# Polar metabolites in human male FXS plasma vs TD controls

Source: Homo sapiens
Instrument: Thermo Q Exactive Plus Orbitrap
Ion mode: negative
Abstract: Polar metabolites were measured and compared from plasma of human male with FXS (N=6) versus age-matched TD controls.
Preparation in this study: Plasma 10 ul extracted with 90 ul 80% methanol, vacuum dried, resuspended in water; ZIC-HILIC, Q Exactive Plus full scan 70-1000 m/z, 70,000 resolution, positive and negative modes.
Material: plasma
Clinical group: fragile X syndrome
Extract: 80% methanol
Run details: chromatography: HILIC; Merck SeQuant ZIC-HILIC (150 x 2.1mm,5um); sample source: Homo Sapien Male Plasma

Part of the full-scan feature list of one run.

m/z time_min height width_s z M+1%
328.925 10.09 8.3e4 120 1 12
189.041 10.09 8.0e4 14 - -
238.108 10.09 7.5e4 90 - -
158.054 10.09 7.4e4 13 - -
213.984 10.11 2.1e5 13 - -
172.951 10.11 8.3e4 10 - -
188.093 10.11 8.1e4 13 - -
164.071 10.11 7.6e4 30 - -
94.991 10.16 1.8e5 9 - -
100.984 10.16 1.1e5 135 - -
176.046 10.18 1.3e5 22 - -
177.041 10.18 9.1e4 7 - -
155.035 10.18 7.9e4 7 - -
170.046 10.18 7.8e4 6 - -
155.045 10.18 6.6e4 9 - -
226.073 10.19 9.7e4 30 - -
91.029 10.21 8.2e5 7 - -
74.023 10.21 3.4e5 16 - -
146.035 10.21 3.1e5 32 - -
188.057 10.21 2.4e5 6 - -
94.003 10.21 1.9e5 4 - -
97.039 10.21 1.8e5 7 - -
96.055 10.21 1.5e5 6 - -
132.019 10.21 1.5e5 4 - -
111.055 10.21 1.5e5 7 - -
146.054 10.21 1.4e5 7 - -
140.045 10.21 1.2e5 6 - -
176.057 10.21 1.2e5 32 - -
190.061 10.21 9.4e4 6 - -
137.046 10.21 9.3e4 6 - -
224.094 10.21 7.8e4 25 - -
72.992 10.21 7.0e4 14 - -
218.068 10.21 7.0e4 6 - -
227.105 10.21 7.0e4 22 - -
126.018 10.21 6.6e4 14 - -
425.081 10.21 3.5e5 12 1 18
96.968 10.23 6.3e5 14 - -
329.031 10.25 3.5e5 4 - -
167.020 10.25 1.7e5 6 - -
164.011 10.25 8.1e4 7 - -
209.030 10.28 1.9e5 42 - -
246.992 10.28 8.8e4 16 - -
172.969 10.28 8.0e4 20 - -
351.057 10.30 8.0e4 13 - -
368.059 10.31 3.5e5 12 1 12
230.997 10.33 1.8e5 12 1 12
133.051 10.35 3.4e5 9 - -
135.049 10.35 3.2e5 19 - -
152.045 10.35 1.2e5 26 - -
238.128 10.35 1.1e5 59 - -
104.024 10.35 8.3e4 6 - -
294.179 10.35 7.9e4 68 - -
136.006 10.37 1.4e5 13 - -
149.008 10.37 1.1e5 16 - -
289.068 10.37 7.3e4 9 - -
293.176 10.40 2.9e5 124 - -
161.082 10.42 9.5e4 14 - -
75.007 10.45 5.1e5 19 - -
146.045 10.45 1.8e5 19 - -
213.077 10.45 7.6e4 16 - -
126.027 10.45 7.1e4 48 - -
130.086 10.47 3.9e5 23 - -
78.958 10.47 3.4e5 25 - -
134.972 10.47 1.3e5 111 - -
168.980 10.47 8.4e4 12 - -
169.051 10.47 8.3e4 12 - -
78.965 10.49 3.2e5 4 - -
172.965 10.49 1.1e5 30 - -
274.141 10.49 1.0e5 12 - -
89.013 10.49 8.8e4 12 - -
144.066 10.49 8.2e4 82 - -
175.953 10.49 7.6e4 82 - -
135.019 10.49 7.1e4 7 - -
220.101 10.49 7.1e4 17 - -
135.049 10.52 3.0e5 9 - -
172.949 10.52 1.2e5 12 - -
201.135 10.54 8.4e4 12 - -
133.051 10.57 2.7e5 6 - -
162.959 10.57 7.2e4 12 - -
181.071 10.59 1.2e5 19 - -
172.950 10.59 1.2e5 13 - -
118.050 10.59 6.7e4 39 - -
236.023 10.59 1.4e5 13 - -
298.039 10.61 9.0e4 16 - -
74.023 10.64 3.2e5 22 - -
110.035 10.64 2.9e5 25 - -
138.066 10.64 1.5e5 20 - -
123.019 10.64 1.4e5 32 - -
120.019 10.64 1.3e5 7 - -
139.050 10.64 1.2e5 29 - -
146.054 10.64 1.1e5 9 - -
138.030 10.64 1.0e5 17 - -
200.057 10.64 9.9e4 13 - -
203.093 10.64 8.5e4 20 - -
199.073 10.64 8.3e4 6 - -
170.046 10.64 7.2e4 7 - -
91.029 10.66 7.6e5 14 - -
174.066 10.66 1.5e5 9 - -
191.057 10.66 1.4e5 9 - -
135.030 10.66 1.3e5 7 - -
209.934 10.66 1.2e5 82 - -
212.093 10.66 1.0e5 14 - -
205.072 10.66 9.7e4 10 - -
89.013 10.66 9.7e4 9 - -
221.154 10.66 8.8e4 84 - -
215.093 10.66 8.6e4 9 - -
162.030 10.66 7.9e4 9 - -
153.030 10.66 7.4e4 16 - -
165.077 10.66 7.4e4 6 - -
185.046 10.66 7.3e4 13 - -
149.035 10.66 6.8e4 12 - -
288.950 10.69 2.6e5 11 - -
172.950 10.69 9.8e4 10 - -
418.908 10.69 6.9e4 9 - -
132.029 10.71 7.2e4 9 - -
210.972 10.71 7.0e4 7 - -
411.090 10.71 1.1e5 67 - -
466.869 10.71 6.9e4 27 1 33
237.124 10.73 6.9e5 94 - -
484.880 10.73 4.5e5 6 1 26
256.991 10.73 3.5e5 25 - -
174.946 10.73 3.1e5 69 - -
312.172 10.73 1.8e5 12 - -
340.931 10.73 1.8e5 7 1 11
388.892 10.73 9.0e4 6 1 22
474.843 10.73 8.8e4 4 1 29
499.150 10.73 8.2e4 23 1 27
158.126 10.73 8.0e4 10 - -
170.081 10.73 7.0e4 27 - -
339.200 10.74 2.7e5 33 1 20
234.913 10.74 2.0e5 6 - -
252.924 10.74 1.6e5 6 - -
259.013 10.74 1.5e5 9 - -
562.857 10.74 1.3e5 6 1 34
312.892 10.74 1.0e5 6 - -
485.134 10.74 9.7e4 10 1 26
137.939 10.76 3.5e5 6 - -
165.039 10.76 2.8e5 25 - -
248.080 10.76 1.0e5 9 - -
390.982 10.76 8.0e4 6 - -
348.903 10.76 7.1e5 6 1 13
305.063 10.76 5.9e5 5 1 13
426.880 10.76 1.5e5 4 1 23
408.869 10.76 8.0e4 10 - -
270.925 10.78 7.5e5 15 - -
97.958 10.78 5.6e5 6 - -
330.892 10.78 4.8e5 14 1 14
96.955 10.78 3.8e5 7 - -
79.956 10.78 3.0e5 6 - -
96.954 10.78 1.6e5 12 - -
205.035 10.78 1.6e5 43 - -
166.061 10.78 1.4e5 32 - -
272.922 10.78 9.2e4 5 - -
313.004 10.78 9.1e4 23 - -
118.003 10.78 9.0e4 29 - -
185.154 10.78 7.8e4 32 - -
253.914 10.79 5.3e5 12 1 27
335.073 10.79 1.7e5 9 1 17
291.084 10.81 4.0e5 10 1 13
96.929 10.81 1.4e5 7 - -
134.016 10.81 9.8e4 16 - -
166.017 10.81 9.7e4 6 - -
403.030 10.81 7.6e4 10 - -
103.998 10.81 7.5e4 12 - -
254.911 10.81 5.0e5 12 - -
136.939 10.83 9.0e4 14 - -
84.942 10.83 9.0e4 22 - -
109.028 10.83 7.3e4 12 - -
365.084 10.83 3.7e5 12 1 15
156.926 10.85 2.1e5 10 - -
196.931 10.85 2.1e5 7 - -
389.051 10.85 2.1e5 11 1 12
176.941 10.85 2.0e5 9 - -
434.813 10.86 6.9e4 10 1 16
97.958 10.88 7.8e5 6 - -
122.035 10.88 7.2e5 6 - -
138.970 10.88 6.6e5 12 - -
254.982 10.88 6.4e5 13 - -
133.051 10.88 5.2e5 6 - -
118.941 10.88 3.9e5 16 - -
236.883 10.88 2.5e5 7 - -
176.916 10.88 2.0e5 9 - -
314.863 10.88 2.0e5 10 1 15
195.926 10.88 1.9e5 9 - -
336.859 10.88 1.8e5 10 - -
94.976 10.88 1.7e5 12 - -
228.089 10.88 1.7e5 3 - -
183.067 10.88 1.6e5 6 - -
254.894 10.88 1.6e5 7 - -
330.842 10.88 1.5e5 10 - -
196.062 10.88 1.3e5 6 - -
152.917 10.88 1.1e5 14 - -
456.808 10.88 1.0e5 9 - -
213.078 10.88 1.0e5 6 - -
158.071 10.88 9.7e4 12 - -
132.019 10.88 8.7e4 6 - -
165.066 10.88 6.8e4 12 - -
96.928 10.90 2.1e5 10 - -
96.948 10.90 1.6e5 7 - -
196.975 10.90 1.6e5 6 - -
